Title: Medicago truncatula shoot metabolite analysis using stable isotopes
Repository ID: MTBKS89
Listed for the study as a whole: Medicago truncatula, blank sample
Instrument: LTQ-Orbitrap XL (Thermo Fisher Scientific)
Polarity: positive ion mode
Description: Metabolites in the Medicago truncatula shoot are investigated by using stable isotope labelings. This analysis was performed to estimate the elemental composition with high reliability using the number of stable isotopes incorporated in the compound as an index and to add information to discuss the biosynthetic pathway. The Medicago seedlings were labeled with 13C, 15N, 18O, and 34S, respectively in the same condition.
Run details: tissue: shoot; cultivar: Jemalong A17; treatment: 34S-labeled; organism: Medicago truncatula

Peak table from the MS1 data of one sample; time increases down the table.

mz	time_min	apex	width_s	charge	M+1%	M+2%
154.536	6.99	1.1e5	4	-	-	-
284.124	7.02	4.7e5	6	-	-	-
144.105	7.02	3.7e5	9	-	-	-
349.111	7.02	3.5e5	6	-	-	-
365.085	7.02	3.0e5	6	-	-	-
200.044	7.02	2.3e5	4	-	-	-
399.081	7.02	1.8e5	6	-	-	-
459.183	7.02	1.7e5	9	-	-	-
206.102	7.02	1.4e5	16	-	-	-
165.076	7.02	1.2e5	12	-	-	-
332.155	7.02	1.1e5	6	-	-	-
800.267	7.02	1.1e5	6	-	-	-
144.106	7.04	4.0e5	6	-	-	-
144.097	7.04	3.5e5	6	-	-	-
445.103	7.04	2.6e5	6	-	-	-
278.087	7.04	2.3e5	6	-	-	-
144.108	7.04	2.2e5	7	-	-	-
144.096	7.04	2.2e5	7	-	-	-
235.093	7.04	2.0e5	7	-	-	-
489.113	7.04	1.8e5	10	-	-	-
212.075	7.04	1.8e5	6	-	-	-
475.189	7.04	1.7e5	6	-	-	-
203.053	7.04	1.5e5	9	-	-	-
173.042	7.04	1.5e5	9	-	-	-
275.070	7.04	1.5e5	7	-	-	-
256.103	7.04	1.3e5	7	-	-	-
144.111	7.04	1.3e5	7	-	-	-
325.071	7.04	1.2e5	7	-	-	-
117.055	7.04	1.1e5	7	-	-	-
228.171	7.04	1.1e5	9	-	-	-
144.091	7.04	1.1e5	9	-	-	-
282.079	7.04	9.7e4	7	-	-	-
247.079	7.07	6.6e5	6	-	-	-
101.060	7.07	6.4e5	9	-	-	-
291.130	7.07	5.5e5	4	-	-	-
295.103	7.07	5.2e5	7	-	-	-
503.209	7.07	5.2e5	4	-	-	-
263.099	7.07	5.2e5	6	-	-	-
263.053	7.07	4.8e5	6	-	-	-
206.085	7.07	4.7e5	4	-	-	-
212.113	7.07	4.6e5	7	-	-	-
471.209	7.07	4.5e5	7	-	-	-
119.070	7.07	4.1e5	6	-	-	-
597.261	7.07	4.0e5	6	-	-	-
245.060	7.07	3.7e5	7	-	-	-
105.055	7.07	3.5e5	6	-	-	-
217.068	7.07	3.3e5	7	-	-	-
607.209	7.07	3.2e5	4	1	16	-
335.095	7.07	3.2e5	7	-	-	-
354.025	7.07	3.1e5	6	-	-	-
332.562	7.07	3.1e5	6	-	-	-
219.098	7.07	2.6e5	6	-	-	-
313.113	7.07	2.6e5	6	-	-	-
124.039	7.07	2.5e5	6	-	-	-
267.073	7.07	2.4e5	7	-	-	-
102.091	7.07	2.2e5	7	-	-	-
127.039	7.07	2.1e5	9	-	-	-
202.035	7.07	2.0e5	4	-	-	-
288.108	7.07	1.8e5	9	-	-	-
357.151	7.07	1.8e5	7	-	-	-
325.043	7.07	1.8e5	6	-	-	-
112.051	7.07	1.8e5	4	-	-	-
277.066	7.07	1.8e5	4	-	-	-
203.114	7.07	1.7e5	6	-	-	-
624.235	7.07	1.7e5	6	-	-	-
277.103	7.07	1.6e5	6	-	-	-
314.145	7.07	1.5e5	7	-	-	-
355.032	7.07	1.4e5	9	-	-	-
313.150	7.07	1.4e5	6	-	-	-
174.087	7.07	1.4e5	6	-	-	-
461.187	7.07	1.4e5	6	-	-	-
558.241	7.07	1.4e5	6	-	-	-
210.060	7.07	1.3e5	7	-	-	-
276.119	7.07	1.1e5	6	-	-	-
373.109	7.07	1.1e5	4	-	-	-
200.340	7.07	1.1e5	13	-	-	-
233.042	7.07	1.1e5	9	-	-	-
415.156	7.07	1.1e5	10	-	-	-
368.156	7.07	1.1e5	6	-	-	-
425.177	7.07	1.1e5	4	-	-	-
133.086	7.07	9.7e4	19	-	-	-
188.626	7.07	9.7e4	12	-	-	-
286.150	7.09	6.7e5	6	-	-	-
662.215	7.09	6.4e5	6	1	24	-
309.079	7.09	6.0e5	6	2	20	-
175.071	7.09	5.8e5	6	-	-	-
300.129	7.09	4.7e5	6	-	-	-
346.125	7.09	4.0e5	6	-	-	-
356.119	7.09	3.8e5	6	-	-	-
361.053	7.09	3.8e5	6	-	-	-
345.080	7.09	3.7e5	7	-	-	-
107.070	7.09	3.3e5	6	-	-	-
291.105	7.09	3.3e5	6	-	-	-
265.092	7.09	3.2e5	6	-	-	-
279.157	7.09	3.2e5	9	-	-	-
112.087	7.09	3.1e5	7	-	-	-
212.103	7.09	2.7e5	6	-	-	-
344.134	7.09	2.7e5	7	-	-	-
238.092	7.09	2.6e5	6	-	-	-
249.072	7.09	2.6e5	6	-	-	-
